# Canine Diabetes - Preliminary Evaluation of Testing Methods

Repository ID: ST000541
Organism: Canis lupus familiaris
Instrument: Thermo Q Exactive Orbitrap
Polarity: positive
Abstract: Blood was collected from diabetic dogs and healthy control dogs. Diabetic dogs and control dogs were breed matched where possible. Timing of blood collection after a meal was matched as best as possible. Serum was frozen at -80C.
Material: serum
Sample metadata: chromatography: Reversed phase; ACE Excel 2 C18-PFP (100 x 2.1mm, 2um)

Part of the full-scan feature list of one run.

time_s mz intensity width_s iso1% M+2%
902 111.1166 1.9e5 4 - -
902 538.3859 1.0e5 8 - -
903 289.2725 1.1e5 8 - -
903 83.0398 1.0e5 18 - -
905 299.2568 1.4e5 4 - -
905 399.3068 1.3e5 6 27 -
905 91.0083 2.8e5 8 - -
905 377.3250 1.2e5 6 - -
907 349.1999 2.2e5 3 - -
907 371.1819 1.8e5 3 - -
907 92.0063 1.0e5 18 - -
908 300.2889 3.3e5 4 - -
908 86.0793 8.7e4 10 - -
909 81.5204 2.0e5 5 - -
909 650.4373 1.3e5 9 44 -
910 280.2628 1.8e5 5 20 -
910 351.3287 8.1e4 7 - -
911 89.0081 4.4e5 10 - -
911 830.5681 2.7e5 43 55 -
911 111.0536 2.1e5 22 - -
911 160.9825 1.4e5 108 - -
912 125.0959 3.8e5 3 - -
912 443.2394 2.3e5 3 - -
912 438.2839 1.8e5 3 - -
912 279.1584 1.5e5 6 24 -
912 143.1063 9.1e4 5 - -
912 403.2472 8.0e4 3 - -
913 91.0083 3.1e5 11 - -
913 538.3855 1.9e5 5 27 -
913 438.3779 1.0e5 4 - -
914 407.2781 4.8e5 4 29 -
914 89.5066 4.4e5 8 - -
914 429.2603 2.0e5 3 35 -
914 149.0229 1.5e5 5 - -
914 424.3049 9.4e4 4 34 -
915 113.0706 7.5e5 3 - -
915 140.0816 2.9e5 4 - -
915 108.0682 1.2e5 3 - -
915 174.0897 8.7e4 5 - -
917 356.3511 2.4e5 4 - -
918 89.5066 4.0e5 3 - -
918 824.6159 8.0e4 22 - -
919 81.0447 4.4e5 5 - -
919 89.0081 4.3e5 8 - -
919 128.1180 3.0e5 8 - -
919 126.1025 2.7e5 3 - -
919 622.4062 1.8e5 11 - -
919 101.0344 1.4e5 11 - -
919 115.0501 9.2e4 14 - -
919 394.3520 1.7e5 4 - -
919 303.2309 1.5e5 3 - -
920 114.5178 7.8e4 11 - -
921 433.7629 4.6e5 93 - -
921 92.0064 1.2e5 14 - -
921 91.0055 1.1e5 11 - -
921 356.3513 2.0e5 3 - -
921 338.3407 1.6e5 5 21 -
922 226.1585 3.0e5 3 - -
922 794.6045 7.8e4 14 - -
924 89.0081 4.3e5 4 - -
924 70.9910 1.5e5 29 - -
924 91.0054 1.1e5 13 - -
924 355.2813 7.9e4 4 - -
925 91.0083 3.0e5 14 - -
925 350.3254 1.7e5 5 23 -
925 678.4322 1.1e5 6 33 -
926 782.5660 5.9e5 130 50 -
926 87.0916 1.9e5 3 - -
926 131.0815 7.7e4 11 - -
927 279.2312 9.7e4 4 - -
928 81.5204 1.9e5 4 - -
928 279.1584 1.4e5 5 - -
928 335.1506 1.1e5 5 - -
929 92.5031 2.6e5 24 - -
929 149.0230 1.3e5 5 - -
929 114.5178 8.4e4 13 - -
929 429.2606 7.7e4 3 - -
929 407.2786 1.2e5 4 - -
930 111.0537 1.6e5 8 - -
931 442.4069 8.4e4 34 21 -
932 89.0081 4.3e5 4 - -
932 92.5031 2.7e5 6 - -
932 142.0974 1.2e5 34 - -
932 112.0504 1.1e5 18 - -
932 115.0502 1.1e5 18 - -
932 156.0764 7.9e4 5 - -
934 256.2993 8.5e4 10 - -
934 434.7622 2.3e5 139 - -
934 420.2649 7.8e4 25 - -
935 89.0081 4.0e5 6 - -
935 118.0279 2.7e5 207 - -
935 311.2937 1.3e5 4 - -
936 81.5204 1.5e5 9 - -
937 89.5066 4.1e5 50 - -
938 434.2633 2.2e5 138 - -
938 258.9110 8.1e4 104 - -
939 70.9910 1.7e5 11 - -
939 520.1392 9.6e4 3 - -
939 537.1489 7.6e4 3 - -
940 554.1748 7.2e5 5 57 39
940 371.1002 2.4e5 5 34 21
940 559.1301 1.7e5 4 - -
940 519.1381 1.7e5 4 - -
940 331.1892 1.1e5 3 - -
940 223.0627 9.4e4 4 - -
941 422.7616 2.4e5 105 - -
941 111.9861 1.2e5 25 - -
941 111.0547 9.9e4 13 - -
941 93.5030 9.4e4 18 - -
942 111.0913 3.1e5 50 - -
942 112.0865 1.8e5 13 - -
942 101.0345 1.4e5 11 - -
942 130.0973 7.5e4 27 - -
943 128.1180 3.6e5 7 - -
943 126.1025 3.2e5 12 - -
943 128.0818 2.1e5 16 - -
943 108.0683 1.5e5 4 - -
943 153.1133 1.2e5 12 - -
943 114.5181 8.9e4 15 - -
943 86.0793 8.6e4 5 - -
944 452.2392 2.2e5 90 - -
944 81.5204 1.9e5 11 - -
944 329.2465 1.7e5 4 - -
944 235.2050 1.2e5 4 - -
944 389.2678 1.0e5 8 - -
944 286.9056 8.2e4 58 - -
946 435.2318 9.3e5 97 - -
946 796.6212 2.7e5 127 - -
946 270.2783 1.4e5 4 - -
947 89.0081 4.1e5 9 - -
947 92.5031 2.6e5 14 - -
947 367.1880 2.0e5 4 - -
948 127.1115 4.1e5 5 - -
948 422.2897 3.4e5 4 26 -
948 427.2445 3.0e5 3 - -
948 405.2625 2.4e5 4 - -
948 149.0229 7.9e4 8 - -
949 81.0447 4.6e5 5 - -
949 140.0816 4.1e5 4 - -
949 91.0084 3.3e5 19 - -
949 108.0683 1.9e5 7 - -
949 123.0793 1.8e5 4 - -
949 115.0862 1.4e5 24 - -
949 174.0896 1.3e5 6 - -
949 126.0660 9.0e4 33 - -
949 138.0658 8.6e4 7 - -
949 179.0923 7.9e4 4 - -
949 107.0603 7.5e4 4 - -
951 112.0484 1.3e5 23 - -
952 400.3408 6.1e5 7 24 -
954 436.2305 1.8e5 95 21 -
955 352.1770 2.9e5 3 - -
955 81.5203 1.6e5 7 - -
955 354.1722 9.8e4 5 - -
955 207.0172 9.0e4 184 - -
956 89.0081 3.8e5 8 - -
956 110.9890 3.0e5 45 - -
956 369.3506 2.0e5 135 - -
957 761.5870 6.0e5 142 - -
957 91.0083 3.3e5 8 - -
958 361.1659 4.1e5 4 22 31
958 780.5519 3.7e5 84 54 -
958 70.9910 1.6e5 14 - -
958 111.9874 1.2e5 34 - -
958 305.2466 6.5e5 4 20 -
958 797.6263 1.6e5 137 - -
959 93.5030 1.0e5 13 - -
960 99.0552 7.3e5 16 6 -
960 81.0447 5.5e5 11 - -
960 103.0864 5.4e5 12 - -
960 87.0916 1.9e5 15 - -
960 111.0542 1.4e5 20 - -
960 101.5086 1.3e5 92 - -
961 315.2520 4.9e5 4 20 -
961 89.0081 4.2e5 15 - -
961 92.5031 2.7e5 12 - -
961 422.2644 2.6e5 104 - -
961 92.0063 1.3e5 27 - -
961 337.2340 1.1e5 4 - -
961 256.2991 1.1e5 10 - -
961 332.2786 1.0e5 4 - -
962 81.5203 1.6e5 6 - -
962 506.3606 1.5e5 141 35 -
963 91.0082 3.0e5 11 - -
963 269.2255 2.0e5 4 26 -
963 98.9608 7.6e4 7 - -
963 255.6446 1.9e5 4 - -
963 235.1312 1.3e5 4 - -
963 331.2834 1.3e5 5 - -
963 256.6425 9.2e4 5 - -
964 108.0682 1.2e5 3 - -
964 99.0916 9.2e4 7 - -
964 84.0554 7.7e4 8 - -
965 389.2678 1.2e5 5 28 -
966 70.9910 1.6e5 7 - -
966 112.0490 1.4e5 39 - -
966 423.2628 1.4e5 64 - -
966 435.2631 1.2e5 113 - -
967 87.0553 2.2e5 45 - -
967 422.2900 1.2e5 4 - -
